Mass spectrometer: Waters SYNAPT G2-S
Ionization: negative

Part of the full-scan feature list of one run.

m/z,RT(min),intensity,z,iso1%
633.362,8.15,8.9e2,1,48
527.259,8.15,8.0e2,-,-
564.329,8.15,6.2e2,-,-
274.884,8.15,6.0e2,-,-
498.260,8.15,5.2e2,-,-
779.560,8.15,5.2e2,-,-
281.248,8.15,5.1e2,-,-
225.113,8.15,4.8e2,-,-
899.575,8.15,3.9e2,-,-
800.541,8.17,1.9e3,-,-
603.206,8.17,1.2e3,-,-
163.033,8.17,1.2e3,-,-
435.204,8.17,8.3e2,-,-
385.171,8.17,6.8e2,-,-
832.498,8.17,6.8e2,-,-
592.264,8.17,6.3e2,-,-
225.149,8.17,5.2e2,-,-
928.523,8.17,5.1e2,-,-
794.530,8.17,4.1e2,-,-
355.191,8.17,4.0e2,-,-
848.538,8.17,3.8e2,-,-
677.211,8.19,3.1e3,-,-
1162.820,8.19,2.5e3,-,-
902.505,8.19,2.4e3,-,-
545.180,8.19,2.2e3,-,-
516.306,8.19,2.1e3,-,-
291.163,8.19,1.8e3,-,-
531.292,8.19,1.6e3,1,36
969.484,8.19,1.6e3,-,-
535.220,8.19,1.6e3,-,-
697.383,8.19,1.2e3,-,-
403.248,8.19,1.1e3,1,25
745.198,8.19,1.1e3,-,-
584.286,8.19,1.1e3,-,-
792.554,8.19,8.7e2,-,-
200.080,8.19,7.7e2,-,-
713.310,8.19,6.4e2,-,-
816.552,8.19,5.9e2,-,-
295.175,8.19,4.6e2,-,-
857.604,8.19,4.6e2,-,-
